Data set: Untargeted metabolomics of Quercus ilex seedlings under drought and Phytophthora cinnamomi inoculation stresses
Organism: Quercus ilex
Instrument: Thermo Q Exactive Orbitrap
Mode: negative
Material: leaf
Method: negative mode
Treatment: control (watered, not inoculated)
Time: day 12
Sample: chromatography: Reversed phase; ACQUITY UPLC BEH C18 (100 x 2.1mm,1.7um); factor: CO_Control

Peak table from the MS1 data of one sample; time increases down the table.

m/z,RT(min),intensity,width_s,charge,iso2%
156.930,13.16,1.4e6,10,-,-
340.863,13.17,8.5e5,10,-,-
368.868,13.18,1.1e6,16,-,-
116.929,13.18,3.9e6,3,-,-
154.933,13.18,2.4e6,10,-,-
272.876,13.18,9.9e5,8,-,-
78.959,13.19,7.6e6,5,-,-
264.934,13.19,1.2e6,11,-,-
208.917,13.19,2.8e6,14,-,-
166.994,13.20,3.6e6,10,1,-
346.886,13.20,1.8e6,11,-,-
300.881,13.20,1.4e6,12,-,-
204.888,13.20,2.0e6,8,-,-
240.943,13.20,1.2e6,13,-,-
260.888,13.20,8.9e5,8,-,-
115.920,13.21,3.2e6,4,-,-
278.899,13.21,3.2e6,9,-,-
101.934,13.21,2.3e6,3,-,-
250.894,13.21,1.1e6,9,-,-
325.184,13.21,5.0e6,5,1,6
311.168,13.21,1.8e6,5,-,-
206.885,13.21,1.1e6,9,-,-
302.865,13.21,8.6e5,6,-,-
154.974,13.22,2.5e6,9,-,-
113.558,13.22,1.4e6,3,-,-
297.153,13.22,1.1e6,5,-,-
248.080,13.22,4.5e6,3,2,-
112.420,13.23,2.0e6,5,-,-
115.996,13.23,1.3e6,6,-,-
146.966,13.23,2.0e6,5,-,-
113.555,13.23,2.0e6,4,-,-
232.915,13.23,9.3e5,5,-,-
164.927,13.24,4.3e6,5,-,-
248.849,13.24,4.0e6,2,-,-
246.852,13.24,3.5e6,2,-,-
250.847,13.24,2.3e6,2,-,-
191.946,13.24,1.6e6,4,-,-
252.845,13.24,1.0e6,2,-,-
292.905,13.24,8.7e5,3,-,-
176.826,13.24,2.5e6,2,-,-
178.963,13.24,2.1e6,3,-,-
132.900,13.24,1.4e6,3,-,-
166.924,13.24,1.3e6,4,-,-
213.911,13.24,1.2e6,2,-,-
309.901,13.24,1.0e6,4,-,-
199.850,13.24,9.2e5,2,-,-
114.934,13.24,8.0e5,4,-,-
136.891,13.25,7.6e6,3,-,-
174.829,13.25,6.1e6,2,-,-
135.895,13.25,3.3e6,3,-,-
231.884,13.25,3.0e6,2,-,-
102.957,13.25,2.2e6,4,-,-
113.559,13.25,2.1e6,4,-,-
240.934,13.25,1.7e6,3,-,-
262.769,13.25,1.4e6,1,-,-
137.892,13.25,1.3e6,2,-,-
233.882,13.25,1.1e6,3,-,-
112.405,13.25,9.9e5,5,-,-
260.772,13.25,9.0e5,2,-,-
155.865,13.25,7.7e6,2,-,-
216.899,13.25,1.3e6,4,-,-
154.869,13.25,1.2e6,2,-,-
157.863,13.25,1.1e6,2,-,-
94.981,13.25,9.5e5,3,-,-
255.822,13.25,8.5e5,2,-,-
230.934,13.26,5.5e6,2,-,-
246.950,13.26,4.3e6,2,-,-
193.815,13.26,4.3e6,1,-,-
244.940,13.26,2.9e6,2,-,-
160.842,13.26,2.5e6,2,-,-
162.839,13.26,2.3e6,2,-,-
208.952,13.26,1.8e6,2,-,-
205.839,13.26,1.6e6,2,-,-
207.837,13.26,1.6e6,2,-,-
111.975,13.26,1.5e6,2,-,-
175.981,13.26,1.2e6,2,-,-
79.957,13.26,1.1e6,2,-,-
104.954,13.26,1.0e6,4,-,-
123.012,13.26,1.0e6,3,-,-
181.917,13.26,8.5e5,3,-,-
108.997,13.26,8.4e5,2,-,-
230.905,13.26,8.3e5,2,-,-
154.928,13.26,7.3e6,3,-,-
125.001,13.26,6.1e6,3,-,-
277.821,13.26,3.6e6,2,-,-
132.946,13.26,3.3e6,2,-,-
156.925,13.26,2.4e6,3,-,-
112.416,13.26,2.4e6,3,-,-
181.947,13.26,2.4e6,3,-,-
113.558,13.26,2.3e6,5,-,-
353.840,13.26,1.4e6,2,-,-
119.947,13.26,1.2e6,3,-,-
113.570,13.26,1.2e6,4,-,-
112.404,13.26,1.2e6,3,-,-
154.898,13.26,1.1e6,2,-,-
92.928,13.26,1.1e6,2,-,-
188.866,13.26,1.0e6,2,-,-
328.911,13.26,9.5e5,3,-,-
126.905,13.26,9.2e5,4,-,-
274.887,13.26,8.7e5,5,-,-
113.562,13.26,8.3e5,3,-,-
112.412,13.26,8.2e5,2,-,-
351.843,13.27,1.9e6,2,-,-
330.921,13.27,1.0e6,3,-,-
126.953,13.27,8.8e5,4,-,-
169.834,13.27,8.1e5,2,-,-
112.421,13.27,1.5e6,3,-,-
287.038,13.27,9.0e5,4,-,-
384.935,13.28,3.3e6,1,-,-
396.955,13.28,2.0e6,1,-,-
112.417,13.28,2.0e6,2,-,-
382.939,13.28,1.9e6,2,-,-
293.049,13.28,1.9e6,4,-,-
305.049,13.28,1.8e6,4,-,-
425.909,13.28,1.6e6,2,-,-
478.922,13.28,1.0e6,1,-,-
421.914,13.28,8.4e5,1,-,-
410.935,13.28,7.9e5,1,-,-
112.819,13.29,2.7e6,1,-,-
158.991,13.29,8.8e5,5,-,-
284.916,13.30,3.0e6,11,-,-
100.934,13.30,6.5e6,6,-,-
178.978,13.30,1.6e6,10,-,-
212.939,13.30,1.2e6,7,-,-
434.864,13.30,1.2e6,12,-,-
204.888,13.30,8.5e5,6,-,-
198.918,13.31,3.1e6,22,-,-
336.887,13.31,2.7e6,12,-,-
330.870,13.31,1.3e6,10,-,-
184.944,13.31,8.2e5,10,-,-
98.974,13.31,1.7e6,14,-,-
161.045,13.32,4.7e6,28,-,-
101.024,13.32,1.5e6,46,-,-
110.985,13.33,1.2e6,17,-,-
184.957,13.33,8.3e5,11,-,-
173.045,13.34,1.2e6,26,-,-
250.944,13.34,8.8e5,9,-,-
132.868,13.35,1.6e6,10,-,-
227.913,13.35,1.4e6,17,-,-
134.865,13.35,8.7e5,9,-,-
270.889,13.37,8.9e5,11,-,-
96.960,13.38,4.6e6,4,-,-
239.077,13.38,1.3e6,45,-,-
294.871,13.39,7.9e5,22,-,-
367.817,13.39,8.3e5,21,-,-
221.947,13.40,6.5e6,16,-,-
315.845,13.41,1.9e6,34,-,-
345.835,13.42,2.0e6,33,-,-
247.858,13.43,4.8e6,43,-,-
358.819,13.43,9.3e5,32,-,-
89.024,13.45,1.7e6,17,-,-
91.004,13.45,5.8e6,14,-,-
465.794,13.45,1.1e6,23,-,-
147.030,13.45,1.0e6,67,-,-
142.975,13.47,4.1e6,30,-,-
293.863,13.47,3.3e6,49,-,-
443.812,13.47,1.6e6,36,-,-
91.004,13.52,5.9e6,2,-,-
98.974,13.52,1.5e6,16,-,-
113.025,13.52,8.8e5,2,-,-
391.840,13.53,9.4e5,36,-,-
113.989,13.53,6.6e6,2,-,-
91.004,13.54,5.8e6,2,-,-
91.004,13.58,5.4e6,2,-,-
113.989,13.58,6.7e6,11,-,-
151.040,13.58,3.8e6,74,-,-
89.024,13.59,1.5e6,3,-,-
110.976,13.67,2.5e6,4,-,-
91.004,13.68,5.4e6,3,-,-
112.982,13.71,2.2e6,5,-,-
110.976,13.71,2.0e6,2,-,-
91.004,13.72,4.8e6,3,-,-
100.934,13.74,2.5e6,11,-,-
113.989,13.77,6.3e6,5,-,-
112.982,13.78,2.5e6,8,-,-
91.004,13.78,5.1e6,3,-,-
98.974,13.79,1.3e6,9,-,-
96.971,13.81,1.9e6,1,-,-
112.982,13.83,2.2e6,7,-,-
89.024,13.83,1.3e6,2,-,-
91.004,13.85,5.8e6,4,-,-
112.982,13.86,2.6e6,7,-,-
112.982,13.86,2.5e6,8,-,-
142.975,13.87,3.5e6,29,-,-
91.004,13.93,6.4e6,3,-,-
113.989,13.94,7.2e6,20,-,-
100.934,13.94,2.4e6,4,-,-
112.982,13.97,2.7e6,7,-,-
89.024,13.99,1.4e6,7,-,-
91.004,13.99,6.2e6,3,-,-
100.934,13.99,2.2e6,2,-,-
98.974,14.03,1.1e6,2,-,-
112.982,14.05,2.2e6,6,-,-
98.974,14.07,1.2e6,2,-,-
91.004,14.08,6.6e6,4,-,-
98.974,14.09,1.2e6,3,-,-
89.024,14.10,1.4e6,7,-,-
98.974,14.11,1.1e6,2,-,-
112.982,14.12,2.3e6,7,-,-
91.004,14.13,6.3e6,3,-,-
112.982,14.13,2.4e6,8,-,-
91.004,14.15,5.3e6,2,-,-
98.974,14.16,1.2e6,4,-,-
113.989,14.17,7.0e6,4,-,-
91.004,14.17,6.4e6,3,-,-
100.934,14.19,2.4e6,11,-,-
112.982,14.22,2.4e6,8,-,-
98.974,14.22,1.1e6,2,-,-
91.004,14.23,6.5e6,9,-,-
100.934,14.23,2.3e6,3,-,-
113.989,14.26,7.7e6,5,-,-
98.974,14.26,1.2e6,2,-,-
142.975,14.29,3.0e6,6,-,-
112.982,14.30,2.7e6,7,-,-
113.989,14.31,6.8e6,3,-,-
89.024,14.32,1.4e6,4,-,-
98.974,14.33,1.2e6,10,-,-
100.934,14.34,2.6e6,5,-,-
113.989,14.37,6.8e6,5,-,-
91.004,14.37,7.0e6,8,-,-
89.024,14.37,1.2e6,3,-,-
112.982,14.40,2.5e6,5,-,-
98.974,14.48,1.0e6,4,-,-
100.934,14.50,2.6e6,10,-,-
113.989,14.51,7.1e6,6,-,-
96.971,14.51,1.9e6,2,-,-
112.982,14.53,2.5e6,7,-,-
113.989,14.55,6.3e6,2,-,-
98.974,14.56,1.1e6,7,-,-
151.040,14.56,2.9e6,4,-,-
89.024,14.56,1.3e6,13,-,-
112.990,14.57,2.1e6,7,-,-
112.982,14.58,2.6e6,4,-,-
100.934,14.59,2.6e6,4,-,-
113.989,14.62,7.0e6,3,-,-
91.004,14.63,7.4e6,8,-,-
112.990,14.63,2.3e6,4,-,-
112.982,14.63,2.6e6,7,-,-
100.934,14.64,2.7e6,2,-,-
113.989,14.65,7.2e6,11,-,-
112.982,14.65,3.2e6,5,-,-
100.934,14.72,2.6e6,8,-,-
100.934,14.80,2.6e6,4,-,-
91.004,14.81,6.5e6,3,-,-
113.989,14.83,6.6e6,3,-,-
89.024,14.86,1.1e6,1,-,-
100.934,14.86,2.5e6,7,-,-
112.982,14.87,2.3e6,1,-,-
91.004,14.89,6.8e6,8,-,-
